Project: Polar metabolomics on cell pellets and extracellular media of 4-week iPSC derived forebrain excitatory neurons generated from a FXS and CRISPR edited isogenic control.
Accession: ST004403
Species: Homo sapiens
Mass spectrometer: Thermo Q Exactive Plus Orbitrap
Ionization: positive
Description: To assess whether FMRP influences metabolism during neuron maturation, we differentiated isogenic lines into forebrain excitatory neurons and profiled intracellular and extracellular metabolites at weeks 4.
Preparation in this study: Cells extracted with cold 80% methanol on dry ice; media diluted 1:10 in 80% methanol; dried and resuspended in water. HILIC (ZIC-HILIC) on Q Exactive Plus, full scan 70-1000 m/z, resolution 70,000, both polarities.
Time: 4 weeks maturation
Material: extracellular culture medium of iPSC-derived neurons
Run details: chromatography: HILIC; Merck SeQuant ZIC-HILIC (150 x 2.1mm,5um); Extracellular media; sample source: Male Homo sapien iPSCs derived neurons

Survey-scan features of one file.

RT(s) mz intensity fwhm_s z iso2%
233 399.127 3.7e4 10 - -
233 173.165 2.8e4 13 - -
235 217.118 1.2e5 17 - -
235 177.077 3.9e4 12 - -
235 208.170 3.8e4 62 - -
235 149.096 3.6e4 44 - -
236 151.062 5.8e4 23 - -
236 163.112 5.2e4 93 - -
236 212.165 4.0e4 58 - -
236 200.128 3.3e4 6 - -
236 214.217 2.8e4 13 - -
238 150.113 3.1e5 16 - -
238 183.113 5.3e4 81 - -
238 312.130 4.5e4 12 - -
238 207.101 3.9e4 20 - -
238 241.180 2.9e4 16 - -
238 214.253 2.8e4 15 - -
238 98.985 2.4e4 6 - -
239 143.154 2.4e5 35 - -
239 163.087 4.4e4 68 - -
239 180.088 3.8e4 9 - -
239 234.134 3.8e4 22 - -
239 135.092 3.5e4 10 - -
239 238.180 3.3e4 36 - -
239 244.060 3.1e4 19 - -
241 144.928 2.7e5 81 - -
241 209.103 4.1e4 19 - -
241 135.081 3.6e4 9 - -
241 97.085 3.5e4 16 - -
241 229.236 3.4e4 12 - -
241 126.078 2.9e4 9 - -
242 130.050 4.5e4 31 - -
242 182.118 4.4e4 60 - -
242 171.138 3.1e4 7 - -
242 225.123 2.8e4 10 - -
244 216.124 3.6e4 26 - -
244 115.076 3.6e4 15 - -
244 97.065 2.5e4 9 - -
245 223.169 3.4e4 28 - -
245 290.269 3.3e4 17 - -
247 304.900 3.5e4 15 - -
247 94.046 2.5e4 9 - -
248 215.103 3.7e4 28 - -
248 297.243 3.4e4 29 - -
248 256.059 3.1e4 23 - -
248 220.083 2.8e4 10 - -
251 229.119 3.6e4 23 - -
251 140.959 3.4e4 31 - -
251 212.128 3.3e4 10 - -
251 75.064 2.9e4 12 - -
251 197.092 2.8e4 17 - -
252 183.088 6.3e4 38 - -
252 121.084 3.0e4 44 - -
254 205.086 4.9e4 48 - -
254 173.092 3.7e4 13 - -
254 191.049 3.2e4 10 - -
254 279.102 3.0e4 17 - -
255 216.160 4.7e4 23 - -
255 175.090 4.2e4 38 - -
255 83.050 4.2e4 16 - -
255 445.165 3.7e4 20 - -
255 89.060 3.4e4 28 - -
257 87.100 1.2e5 48 - -
257 159.077 2.5e4 16 - -
258 166.975 6.3e4 44 - -
258 400.887 5.9e4 49 - -
258 97.992 5.2e4 79 - -
258 186.944 4.5e4 38 - -
258 150.027 3.2e4 19 - -
260 200.128 4.1e4 33 - -
260 105.034 3.0e4 19 - -
260 120.973 2.9e4 19 - -
261 222.085 3.3e5 12 - -
261 200.103 1.3e5 13 - -
261 328.139 5.2e4 19 - -
261 382.877 4.4e4 49 - -
261 94.046 3.2e4 16 - -
261 258.243 3.2e4 28 - -
261 239.128 3.0e4 9 - -
263 183.077 2.1e5 15 - -
263 251.070 1.1e5 15 - -
263 232.181 3.7e4 7 - -
263 123.081 3.6e4 48 - -
263 211.108 3.6e4 16 - -
263 186.149 3.0e4 15 - -
264 112.051 1.8e5 32 - -
264 132.066 6.0e4 33 - -
264 393.297 4.7e4 76 - -
264 162.113 4.4e4 17 - -
264 214.144 4.1e4 32 - -
264 71.069 3.3e4 20 - -
264 149.096 3.2e4 15 - -
265 221.092 1.2e5 13 - -
265 112.076 9.9e4 148 - -
265 244.933 4.3e4 29 - -
265 205.109 4.0e4 23 - -
265 214.108 3.3e4 13 - -
267 224.114 1.4e5 29 - -
267 184.097 1.1e5 20 - -
267 206.081 4.4e4 15 - -
267 176.082 3.6e4 17 - -
267 173.100 3.3e4 25 - -
268 232.170 3.8e4 38 - -
270 138.103 1.1e5 23 - -
270 264.082 8.3e4 15 - -
270 134.118 8.0e4 19 - -
270 339.264 5.4e4 45 - -
270 269.100 5.3e4 32 - -
270 184.133 4.4e4 73 - -
270 322.910 4.3e4 71 - -
270 105.070 4.0e4 20 - -
270 221.074 3.7e4 47 - -
271 164.067 2.3e5 89 - -
271 125.038 5.7e4 42 - -
271 152.057 5.6e4 28 - -
273 202.108 2.8e5 16 - -
273 168.113 8.6e4 51 - -
273 103.087 7.0e4 33 - -
273 309.227 5.3e4 17 - -
273 81.071 4.6e4 48 - -
273 212.165 4.3e4 9 - -
273 78.956 4.3e4 81 - -
273 95.025 3.7e4 20 - -
273 429.279 3.6e4 25 - -
273 291.243 3.4e4 9 - -
273 159.158 3.3e4 28 - -
273 179.118 3.2e4 29 - -
274 88.113 3.5e5 39 - -
274 139.018 1.7e5 51 - -
274 112.112 1.2e5 87 - -
274 137.071 1.1e5 12 - -
274 227.085 1.1e5 14 - -
274 120.102 1.0e5 49 - -
274 164.093 9.2e4 38 - -
274 168.077 7.8e4 41 - -
274 163.133 6.4e4 92 - -
274 130.098 6.1e4 36 - -
274 146.154 5.9e4 22 - -
274 154.123 5.9e4 100 - -
274 160.902 5.4e4 77 - -
274 197.129 4.6e4 87 - -
274 187.098 4.6e4 33 - -
274 290.269 4.1e4 22 - -
274 154.990 4.0e4 10 - -
274 417.377 4.0e4 48 - -
274 105.074 3.9e4 47 - -
274 183.149 3.7e4 45 - -
274 257.150 3.7e4 25 - -
274 144.113 3.5e4 15 - -
274 280.163 3.4e4 35 - -
274 314.269 3.4e4 12 - -
274 222.149 3.4e4 19 - -
276 470.144 1.3e5 7 - -
276 148.116 7.5e4 23 - -
276 117.066 6.6e4 19 - -
276 165.114 6.6e4 30 - -
276 436.342 5.1e4 49 - -
276 122.007 4.9e4 41 - -
276 204.124 4.0e4 12 - -
276 290.153 3.7e4 7 - -
277 129.066 9.8e4 145 - -
277 168.138 9.7e4 148 - -
277 151.087 9.2e4 92 - -
277 133.105 9.2e4 152 - -
277 405.200 7.2e4 83 - -
277 234.185 6.2e4 64 - -
277 116.082 4.1e4 13 - -
277 173.092 3.9e4 16 - -
277 194.154 3.5e4 20 - -
279 148.087 1.2e5 25 - -
279 123.092 1.0e5 35 - -
279 100.040 7.7e4 28 - -
279 98.080 7.1e4 25 - -
279 182.093 6.3e4 71 - -
279 128.144 6.0e4 36 - -
279 208.170 5.8e4 32 - -
280 258.170 3.2e5 12 - -
280 250.043 2.1e5 6 - -
280 136.048 1.7e5 10 - -
280 139.087 1.5e5 96 - -
280 182.165 1.5e5 42 - -
280 416.374 1.5e5 26 - -
280 112.095 1.2e5 61 - -
280 199.108 1.1e5 152 - -
280 213.123 9.0e4 32 - -
280 177.114 8.0e4 35 - -
280 142.098 8.0e4 33 - -
280 76.076 7.4e4 26 - -
280 135.067 5.9e4 28 - -
280 99.075 5.5e4 32 - -
280 189.114 5.4e4 30 - -
280 212.212 5.1e4 36 - -
280 369.428 4.7e4 22 - -
281 184.181 1.8e5 38 - -
281 284.197 1.3e5 28 - -
281 237.091 1.2e5 12 - -
281 266.080 9.7e4 84 - -
281 158.165 8.2e4 25 - -
281 124.112 7.8e4 32 - -
281 101.116 7.4e4 28 - -
281 186.222 5.8e4 103 - -
281 284.961 5.5e4 47 - -
283 146.118 2.5e5 13 - -
283 145.097 2.1e5 25 - -
283 106.087 1.9e5 41 - -
283 455.186 1.8e5 7 - -
283 428.276 1.7e5 25 - -
283 155.082 1.6e5 35 - -
283 445.165 1.3e5 7 - -
283 161.096 1.3e5 14 - -
283 144.138 1.3e5 90 - -
283 83.086 8.5e4 22 - -
284 130.123 2.9e5 103 - -
284 193.095 2.4e5 19 - -
284 421.138 2.2e5 23 - -
284 154.098 2.2e5 66 - -
284 209.096 1.9e5 9 - -
284 175.098 1.7e5 26 - -
284 157.097 1.5e5 55 - -
286 388.198 2.9e5 17 - -
286 172.133 2.8e5 130 - -
287 120.095 4.5e5 10 - -
287 132.053 4.2e5 13 - -
287 109.076 3.8e5 9 - -
287 294.155 3.2e5 16 - -
287 210.197 3.1e5 68 - -
287 584.171 2.3e5 20 - -
287 394.161 2.0e5 17 - -
287 73.085 1.6e5 60 - -
287 140.038 1.4e5 27 - -
289 440.094 2.9e5 11 - -
289 214.099 2.3e5 13 - -
289 128.082 2.2e5 63 - -
289 226.024 1.6e5 11 - -
290 70.066 4.6e5 107 - -
290 518.213 4.2e5 14 - -
290 244.063 2.6e5 14 - -
290 369.112 2.3e5 14 - -
290 540.195 2.1e5 13 - -
290 90.056 2.0e5 19 - -
290 534.191 1.5e5 11 - -
291 132.081 3.3e5 13 - -
291 260.072 3.1e5 24 - -
291 106.065 3.1e5 14 - -
291 125.082 3.1e5 70 - -
291 130.087 2.8e5 56 - -
291 146.980 2.7e5 73 - -
291 137.082 2.6e5 16 - -
291 404.218 2.5e5 16 - -
291 519.216 2.4e5 11 - -
291 387.084 2.1e5 9 - -
291 165.078 1.9e5 17 - -
293 224.112 2.8e5 16 - -
293 470.143 2.0e5 16 - -
293 119.086 1.6e5 14 - -
294 129.139 2.2e5 27 - -
294 372.319 1.9e5 33 - -
294 213.094 1.8e5 16 - -
294 141.066 1.7e5 34 - -
296 279.159 2.9e5 36 - -
296 228.232 2.3e5 34 - -
296 114.128 1.4e5 30 - -
296 102.055 9.9e4 32 - -
297 142.086 1.7e5 34 - -
297 445.165 1.1e5 9 - -
297 102.067 1.1e5 27 - -
299 194.085 4.0e5 26 - -
299 136.076 3.1e5 39 - -
299 116.107 2.2e5 34 - -
299 123.092 1.3e5 24 - -
299 134.071 1.3e5 33 - -
299 110.060 1.3e5 30 - -
299 455.185 9.2e4 23 - -
300 226.024 1.6e5 10 - -
300 129.066 1.0e5 30 - -
300 181.109 8.6e4 27 - -
300 187.108 7.7e4 24 - -
300 178.098 7.6e4 26 - -
300 183.088 5.8e4 19 - -
301 253.122 4.5e5 11 - -
301 136.087 3.3e5 100 - -
301 98.097 3.2e5 117 - -
301 114.111 2.0e5 36 - -
301 131.086 2.0e5 32 - -
301 416.373 1.8e5 32 - -
301 374.024 1.8e5 10 - -
301 75.056 1.3e5 30 - -
301 275.103 1.1e5 11 - -
301 161.096 9.9e4 26 - -
301 148.116 8.5e4 26 - -
301 343.307 8.3e4 11 - -
301 174.113 7.3e4 13 - -
301 268.104 6.6e4 26 - -
301 168.150 6.6e4 13 - -
301 339.264 6.5e4 20 - -
303 138.043 3.5e5 12 - -
303 295.066 2.0e5 9 - -
303 178.072 1.5e5 14 - -
303 241.155 1.3e5 27 - -
303 72.045 1.0e5 16 - -
303 202.108 1.0e5 27 - -
303 181.010 9.9e4 10 - -
303 160.025 9.3e4 12 - -
303 170.097 7.3e4 24 - -
303 328.296 6.1e4 22 - -
303 663.453 5.9e4 13 - -
303 309.227 5.4e4 20 - -
303 179.126 4.4e4 7 - -
303 169.108 4.2e4 9 - -
304 182.165 1.3e5 32 - -
304 127.050 8.0e4 27 - -
304 125.038 7.6e4 26 - -
304 108.081 7.4e4 29 - -
304 99.075 5.3e4 22 - -
306 250.080 2.0e5 12 - -
306 250.043 1.7e5 13 - -
306 199.108 9.8e4 24 - -
306 405.200 7.4e4 20 - -
306 236.150 4.8e4 7 - -
307 114.055 4.3e5 17 - -
307 197.129 6.4e4 7 - -
307 177.077 4.6e4 10 - -
307 232.170 4.0e4 9 - -
307 209.190 3.9e4 14 - -
309 164.067 2.6e5 36 - -
309 253.085 1.5e5 14 - -
309 144.928 1.4e5 10 - -
309 112.112 1.2e5 30 - -
309 158.165 8.1e4 29 - -
309 138.055 7.5e4 23 - -
309 173.100 5.2e4 10 - -
309 205.109 5.0e4 14 - -
309 154.072 4.9e4 12 - -
309 226.180 4.9e4 16 - -
309 158.093 4.5e4 22 - -
310 101.071 2.7e5 66 - -
310 146.165 2.5e5 52 - -
310 148.087 1.5e5 32 - -
310 453.343 6.2e4 23 - -
310 187.116 6.1e4 19 - -
310 165.102 5.8e4 14 - -
310 212.033 5.5e4 6 - -
310 128.090 3.9e4 7 - -
311 109.076 2.4e5 33 - -
311 89.108 2.0e5 24 - -
311 277.199 1.7e5 30 - -
311 163.075 1.4e5 33 - -
311 228.098 1.2e5 16 - -
311 150.078 7.5e4 26 - -
311 436.342 6.4e4 10 - -
311 275.067 5.9e4 7 - -
311 326.280 4.5e4 14 - -
313 137.082 2.6e5 13 - -
313 428.276 1.7e5 32 - -
313 258.108 9.3e4 13 - -
313 268.140 8.1e4 6 - -
313 235.090 6.6e4 7 - -
313 155.107 5.2e4 12 - -
313 200.128 4.8e4 9 - -
313 240.143 4.7e4 12 - -
313 231.134 4.4e4 10 - -
313 168.102 4.4e4 23 - -
313 83.050 4.3e4 9 - -
314 126.066 4.2e5 30 - -
314 418.112 4.2e5 12 1 -
314 217.155 3.3e5 10 - -
314 284.197 1.9e5 27 - -
314 148.097 1.9e5 34 - -
314 192.066 1.8e5 10 - -
314 89.071 1.1e5 29 - -
314 153.066 8.0e4 20 - -
314 101.060 6.6e4 16 - -
314 112.040 5.2e4 19 - -
314 280.090 5.2e4 9 - -
314 197.103 3.6e4 16 - -
316 193.095 1.5e5 13 - -
316 107.967 1.3e5 7 - -
316 186.124 1.1e5 27 - -
316 278.248 1.0e5 26 - -
316 185.092 9.9e4 27 - -
316 212.106 8.1e4 12 - -
316 132.086 7.6e4 7 - -
316 189.114 6.6e4 24 - -
316 280.169 6.6e4 13 - -
316 154.990 4.5e4 14 - -
317 132.096 3.1e5 9 - -
317 235.075 2.9e5 16 - -
317 85.077 2.9e5 39 - -
317 184.181 2.2e5 34 - -
317 144.102 2.1e5 29 - -
317 139.087 1.7e5 36 - -
317 86.100 1.6e5 10 - -
317 132.091 1.5e5 7 - -
317 132.111 1.4e5 7 - -
317 127.123 1.3e5 27 - -
317 100.051 1.3e5 34 - -
317 132.121 1.1e5 11 - -
317 210.079 1.1e5 9 - -
317 212.085 8.9e4 12 - -
317 191.093 8.6e4 24 - -
